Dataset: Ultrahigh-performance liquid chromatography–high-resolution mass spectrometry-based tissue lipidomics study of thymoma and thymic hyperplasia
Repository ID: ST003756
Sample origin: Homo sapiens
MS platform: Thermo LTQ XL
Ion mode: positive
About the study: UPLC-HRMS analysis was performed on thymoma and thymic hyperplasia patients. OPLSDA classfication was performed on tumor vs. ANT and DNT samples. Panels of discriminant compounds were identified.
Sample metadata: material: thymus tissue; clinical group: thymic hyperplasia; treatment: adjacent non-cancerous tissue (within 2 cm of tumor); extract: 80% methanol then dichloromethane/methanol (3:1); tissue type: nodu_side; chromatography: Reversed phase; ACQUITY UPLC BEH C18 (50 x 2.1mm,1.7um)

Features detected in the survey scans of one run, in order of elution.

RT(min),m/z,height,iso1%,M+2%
15.21,618.000,3.2e3,-,-
15.23,196.852,1.1e4,-,-
15.23,198.733,7.6e3,-,-
15.23,823.718,6.9e3,-,-
15.23,429.168,4.5e3,-,-
15.23,786.657,4.4e3,-,-
15.23,760.218,3.3e3,-,-
15.23,600.554,2.8e3,-,-
15.25,812.695,4.2e4,47,8
15.25,560.575,4.2e4,31,-
15.25,637.658,3.1e4,28,-
15.25,950.797,8.1e3,-,-
15.25,796.699,7.1e3,-,-
15.25,240.268,6.7e3,-,-
15.25,577.600,6.5e3,-,-
15.25,753.705,4.9e3,-,-
15.25,716.587,4.1e3,-,-
15.25,922.767,3.4e3,-,-
15.26,620.631,3.1e4,26,-
15.26,665.689,1.1e4,40,-
15.26,1072.324,4.3e3,51,-
15.26,431.382,3.0e3,-,-
15.28,822.715,9.6e3,-,-
15.28,643.632,7.7e3,45,-
15.28,663.674,7.6e3,48,-
15.28,787.668,4.4e3,-,-
15.28,670.595,3.9e3,-,-
15.28,685.201,3.5e3,-,-
15.30,817.714,5.3e4,50,13
15.30,586.589,8.8e3,36,-
15.30,878.742,5.3e3,72,-
15.30,852.726,3.9e3,-,-
15.30,652.658,3.6e3,-,-
15.30,936.762,3.6e3,-,-
15.30,892.788,3.1e3,-,-
15.30,797.704,2.9e3,-,-
15.30,936.808,2.9e3,-,-
15.31,932.788,4.2e4,54,-
15.31,958.803,2.5e4,61,-
15.31,760.642,1.9e4,-,-
15.31,886.746,1.1e4,-,-
15.31,966.810,6.9e3,-,-
15.31,814.688,5.1e3,-,-
15.31,696.611,4.7e3,-,-
15.31,790.388,4.6e3,55,89
15.31,196.154,3.7e3,-,-
15.33,715.584,1.1e4,-,-
15.33,856.712,6.5e3,-,-
15.33,326.268,3.5e3,-,-
15.35,829.713,3.3e4,44,11
15.35,904.757,1.7e4,52,-
15.35,862.746,1.1e4,-,-
15.35,931.775,7.8e3,-,-
15.35,668.652,6.8e3,48,-
15.35,908.788,6.3e3,56,-
15.35,860.730,5.8e3,-,-
15.35,853.729,3.4e3,-,-
15.35,992.826,3.3e3,-,-
15.37,636.627,5.8e4,36,-
15.37,936.820,5.9e3,72,-
15.37,842.704,4.6e3,51,-
15.37,804.682,3.9e3,67,-
15.37,722.625,3.6e3,-,-
15.37,701.251,3.4e3,-,-
15.37,880.729,3.0e3,-,-
15.38,761.645,1.1e4,-,-
15.38,607.564,8.8e3,31,-
15.38,681.684,7.9e3,59,-
15.38,101.868,4.4e3,-,-
15.38,880.711,4.1e3,-,-
15.38,388.340,3.9e3,-,-
15.40,914.778,6.6e4,58,-
15.40,877.866,7.6e3,81,-
15.40,196.854,7.4e3,-,-
15.40,887.750,6.8e3,-,-
15.40,732.828,6.2e3,55,-
15.40,945.821,4.1e3,-,-
15.40,848.731,3.5e3,-,-
15.40,919.799,3.5e3,-,-
15.40,813.682,3.2e3,-,-
15.40,130.122,3.0e3,-,-
15.40,829.516,2.9e3,-,-
15.42,647.556,1.7e4,41,-
15.42,666.637,1.2e4,53,-
15.42,114.065,1.0e4,-,-
15.42,144.101,1.0e4,-,-
15.42,695.537,8.3e3,40,-
15.42,664.657,4.9e3,-,-
15.42,962.835,4.6e3,67,-
15.42,663.530,3.5e3,-,-
15.42,919.732,3.5e3,-,-
15.42,814.691,3.3e3,-,-
15.42,854.718,3.2e3,-,-
15.42,775.661,3.2e3,-,-
15.42,792.668,3.2e3,-,-
15.46,684.612,3.9e4,37,8
15.46,893.717,4.5e3,57,-
15.46,275.277,3.3e3,-,-
15.46,776.674,3.1e3,-,-
15.46,228.989,3.0e3,-,-
15.46,111.055,2.9e3,-,-
15.47,712.643,4.6e4,40,8
15.47,863.749,7.5e3,-,-
15.47,892.768,6.8e3,-,-
15.47,774.657,5.6e3,-,-
15.47,826.709,3.5e3,-,-
15.47,167.012,3.5e3,-,-
15.49,679.705,1.8e4,35,-
15.49,608.631,7.9e3,-,-
15.49,836.731,5.9e3,-,-
15.51,874.320,1.9e4,76,44
15.51,968.824,5.3e3,-,-
15.53,738.658,4.1e4,40,-
15.53,833.841,3.6e4,56,13
15.53,710.626,2.2e4,43,-
15.53,872.707,3.5e3,-,-
15.53,176.107,2.9e3,-,-
15.54,736.643,3.9e4,40,-
15.54,859.855,9.1e3,62,-
15.54,729.600,3.5e3,46,-
15.54,638.642,3.5e3,-,-
15.56,651.672,3.5e3,-,-
15.56,969.828,3.3e3,-,-
15.56,280.263,2.9e3,-,-
15.58,112.036,2.7e4,-,-
15.58,112.147,2.5e4,-,-
15.58,112.258,2.4e4,-,-
15.58,1032.285,1.8e4,72,43
15.58,196.854,1.0e4,-,-
15.58,1022.300,8.6e3,93,48
15.58,981.214,7.6e3,-,-
15.58,1021.298,6.3e3,-,-
15.58,245.073,4.5e3,-,-
15.58,982.175,4.4e3,-,-
15.58,245.323,4.1e3,-,-
15.58,245.572,3.3e3,-,-
15.58,902.778,2.9e3,-,-
15.60,1031.285,1.5e4,-,-
15.60,981.228,1.1e4,-,-
15.60,981.313,1.0e4,-,-
15.60,1037.337,9.0e3,73,45
15.60,1036.336,8.1e3,-,-
15.60,857.722,7.1e3,-,-
15.60,676.657,4.4e3,-,-
15.60,967.812,4.0e3,-,-
15.60,1145.345,3.4e3,66,-
15.60,835.719,3.4e3,-,-
15.61,843.727,2.7e4,47,-
15.61,744.650,1.9e4,65,10
15.61,980.324,1.5e4,95,91
15.61,856.720,1.1e4,45,-
15.63,560.574,2.9e4,38,-
15.63,816.704,2.8e4,44,-
15.63,695.700,2.6e4,44,-
15.63,934.804,2.6e4,64,17
15.63,788.673,2.5e4,-,-
15.63,699.593,1.4e4,52,-
15.63,632.631,6.8e3,56,-
15.63,273.493,5.7e3,-,-
15.63,577.601,5.0e3,40,-
15.63,747.630,3.1e3,-,-
15.65,906.772,1.3e4,68,-
15.65,196.856,9.7e3,-,-
15.65,698.627,5.5e3,-,-
15.65,691.705,5.2e3,-,-
15.65,880.758,4.7e3,65,-
15.65,838.747,4.4e3,54,-
15.65,680.651,4.3e3,-,-
15.65,809.702,3.1e3,-,-
15.66,586.589,6.0e3,-,-
15.66,824.730,5.8e3,64,-
15.66,158.964,5.7e3,-,-
15.66,895.733,4.4e3,-,-
15.66,830.662,3.4e3,-,-
15.68,960.819,1.4e4,59,-
15.68,789.676,1.1e4,-,-
15.70,842.720,2.7e4,-,-
15.70,972.782,3.8e3,-,-
15.70,678.672,3.6e3,-,-
15.70,699.629,3.3e3,-,-
15.72,790.689,3.8e4,55,10
15.72,762.658,2.5e4,40,-
15.72,814.688,2.1e4,-,-
15.72,864.762,1.5e4,54,-
15.72,921.750,3.9e3,-,-
15.72,167.012,3.6e3,-,-
15.73,137.045,9.1e3,-,-
15.73,102.092,6.6e3,-,-
15.73,760.860,6.2e3,50,-
15.73,850.747,4.3e3,70,-
15.73,167.154,3.1e3,-,-
15.75,588.605,2.5e4,36,-
15.75,665.689,1.4e4,49,-
15.75,724.642,1.1e4,42,-
15.75,268.300,4.9e3,-,-
15.75,605.631,3.9e3,-,-
15.75,896.736,3.8e3,-,-
15.75,191.085,3.6e3,-,-
15.75,823.718,3.3e3,-,-
15.75,146.165,2.9e3,-,-
15.77,750.658,1.4e4,50,-
15.77,652.657,8.6e3,41,-
15.77,828.689,3.6e3,-,-
15.79,846.748,3.0e3,-,-
15.80,840.705,7.4e3,78,-
15.80,905.897,6.5e3,-,-
15.80,882.736,4.0e3,54,-
15.80,855.740,3.0e3,-,-
15.82,868.737,1.3e4,61,-
15.82,866.720,1.2e4,60,-
15.82,802.688,7.2e3,65,-
15.82,970.840,3.9e3,-,-
15.82,307.054,3.7e3,-,-
15.84,948.339,2.6e4,77,65
15.84,664.657,6.3e3,65,-
15.86,920.768,6.6e4,55,15
15.86,892.737,5.7e4,46,-
15.86,102.369,9.5e3,-,-
15.86,794.400,5.4e3,48,-
15.86,876.762,3.6e3,-,-
15.86,696.684,2.9e3,-,-
15.86,768.385,2.9e3,-,-
15.88,694.668,5.5e3,-,-
15.88,792.405,5.3e3,-,-
15.88,970.782,4.7e3,91,-
15.89,120.372,1.5e4,-,-
15.89,120.260,1.4e4,-,-
15.89,870.739,5.8e3,-,-
15.89,766.389,5.3e3,-,-
15.89,942.750,4.6e3,67,-
15.89,1057.353,4.1e3,-,-
15.89,1095.316,4.1e3,-,-
15.89,965.698,3.0e3,-,-
15.91,117.479,6.7e4,-,-
15.91,1105.302,9.3e3,103,91
15.91,776.673,9.1e3,55,-
15.91,1110.354,7.6e3,105,73
15.91,1096.318,5.2e3,-,-
15.91,867.781,4.0e3,-,-
15.91,904.792,3.7e3,77,-
15.91,429.202,3.6e3,-,-
15.91,810.715,3.5e3,-,-
15.91,1058.336,3.4e3,-,-
15.91,937.822,3.2e3,-,-
15.93,738.658,6.1e4,40,-
15.93,740.674,5.1e4,-,-
15.93,712.642,4.1e4,-,-
15.93,103.130,3.1e4,-,-
15.93,861.872,2.8e4,62,16
15.93,892.793,2.5e4,61,-
15.93,946.839,2.0e4,-,-
15.93,1097.317,6.3e3,52,-
15.93,198.738,5.7e3,-,-
15.93,757.630,4.7e3,-,-
15.93,794.937,3.9e3,-,-
15.93,123.091,3.5e3,-,-
15.94,743.614,5.3e3,-,-
15.94,868.717,4.8e3,-,-
15.94,604.600,3.3e3,-,-
15.96,630.615,8.9e3,33,-
15.96,272.937,5.3e3,-,-
15.96,769.628,4.8e3,58,-
15.96,837.734,4.2e3,-,-
15.96,842.704,3.5e3,-,-
15.96,946.763,3.1e3,-,-
15.96,879.759,3.1e3,63,-
15.98,962.834,6.4e3,49,-
15.98,852.762,4.3e3,-,-
15.98,696.648,3.8e3,-,-
16.00,726.657,1.2e4,-,-
16.00,896.753,4.0e3,-,-
16.00,158.081,3.1e3,-,-
16.01,821.659,6.4e3,69,-
16.01,104.114,5.3e3,-,-
16.01,948.844,3.7e3,-,-
16.03,920.824,2.9e4,58,-
16.03,946.783,2.8e4,64,32
16.03,918.751,2.7e4,48,11
16.03,885.755,4.4e3,-,-
16.03,906.809,3.5e3,-,-
16.03,972.854,2.8e3,-,-
16.05,325.219,1.2e4,-,-
16.05,894.809,9.8e3,-,-
16.05,678.673,8.5e3,53,-
16.05,866.778,8.5e3,-,-
16.05,124.039,3.2e3,-,-
16.05,909.257,3.0e3,-,-
16.05,666.674,2.9e3,-,-
16.07,947.843,1.3e4,-,-
16.07,588.605,1.2e4,36,-
16.07,727.661,4.7e3,-,-
16.07,268.300,4.5e3,-,-
16.07,880.794,3.7e3,-,-
16.07,605.632,2.8e3,-,-
16.08,693.720,5.1e3,-,-
16.10,136.061,6.0e3,-,-
16.10,847.674,5.4e3,65,-
16.12,752.674,3.8e4,45,-
16.12,908.745,1.2e4,59,-
16.12,896.791,4.6e3,-,-
16.12,896.809,3.4e3,-,-
16.14,102.533,5.2e4,-,-
16.14,102.645,3.3e4,-,-
16.14,899.706,2.2e4,64,20
16.14,880.715,1.5e4,50,16
16.14,915.679,9.9e3,78,-
16.14,950.814,7.9e3,55,-
16.14,873.691,6.6e3,78,-
16.14,782.710,4.3e3,-,-
16.14,878.778,4.0e3,-,-
16.14,429.229,3.4e3,-,-
16.14,167.012,2.9e3,-,-
16.15,944.767,4.4e4,52,-
16.15,972.798,2.4e4,78,-
16.15,1022.357,2.1e4,88,66
16.15,1082.831,4.9e3,87,-
16.15,110.483,4.6e3,-,-
16.15,110.594,3.3e3,-,-
16.15,933.930,2.9e3,-,-
16.17,125.370,6.8e4,-,-
16.17,125.704,4.6e4,-,-
16.17,196.852,1.0e4,-,-
16.17,128.596,6.7e3,-,-
16.17,1184.374,5.4e3,106,90
16.17,895.810,5.4e3,-,-
16.17,886.745,4.2e3,56,-
16.17,889.664,3.2e3,63,-
16.17,130.122,3.1e3,-,-
16.17,776.746,3.1e3,-,-
16.19,116.070,3.2e4,-,-
16.19,829.704,2.8e4,52,-
16.19,1180.322,8.5e3,88,47
16.19,1179.322,6.7e3,-,-
16.19,884.751,6.3e3,-,-
16.19,228.149,5.6e3,-,-
16.19,1129.276,5.2e3,-,-
16.19,1170.339,4.5e3,96,-
16.19,128.484,3.8e3,-,-
16.20,892.772,2.3e4,60,-
16.20,802.761,1.2e4,68,-
16.20,847.714,3.1e3,-,-
16.22,806.721,6.9e4,47,10
16.22,847.820,1.0e4,64,-
16.22,680.689,4.1e3,-,-
16.22,228.989,3.6e3,-,-
16.22,244.190,3.3e3,-,-
16.24,778.690,6.5e4,47,-
16.24,830.722,1.0e4,58,-
16.24,858.752,9.8e3,-,-
16.24,922.839,7.6e3,54,-
16.24,948.854,7.1e3,91,-
16.24,352.247,3.6e3,-,-
16.24,374.361,3.6e3,-,-
16.24,194.117,3.5e3,-,-
16.24,722.643,2.9e3,-,-
16.26,832.736,4.0e4,52,11
16.26,804.705,3.6e4,47,-
16.26,856.736,1.3e4,61,-
16.26,884.768,1.3e4,59,-
16.26,910.782,1.2e4,51,-
16.27,974.813,3.0e4,66,26
16.27,221.060,2.6e4,-,-
16.27,882.752,1.2e4,54,-
16.27,889.901,5.0e3,-,-
16.27,139.049,2.8e3,-,-
16.29,740.675,6.7e4,39,8
16.29,282.279,1.0e4,-,-
16.29,105.424,6.9e3,-,-
16.29,692.688,3.2e3,-,-
16.29,941.695,3.1e3,-,-
16.29,698.663,3.0e3,-,-
16.31,925.726,5.5e3,67,-
16.31,771.643,5.0e3,40,-
16.33,797.660,1.0e4,50,-
16.33,632.631,4.5e3,-,-
16.33,839.651,4.4e3,-,-
16.33,813.634,3.3e3,-,-
16.33,722.699,3.1e3,-,-
16.34,823.676,1.1e4,52,-
16.34,724.679,4.6e3,-,-
16.36,849.692,1.5e4,61,24
16.36,865.666,6.8e3,48,-
16.36,849.773,3.3e3,-,-
16.36,172.152,3.2e3,-,-
16.38,872.802,8.2e3,-,-
16.38,872.727,6.9e3,-,-
16.38,872.814,4.8e3,-,-
16.38,186.148,4.4e3,-,-
16.38,176.106,3.2e3,-,-
16.39,794.706,1.2e4,-,-
16.39,117.146,2.9e3,-,-
16.41,133.817,3.6e4,-,-
16.41,133.706,3.1e4,-,-
16.41,133.595,2.2e4,-,-
16.41,847.739,1.2e4,-,-
16.41,1097.376,1.2e4,59,38
16.41,198.735,9.4e3,-,-
16.41,870.657,6.3e3,-,-
16.41,429.223,6.1e3,-,-
16.41,872.716,4.2e3,-,-
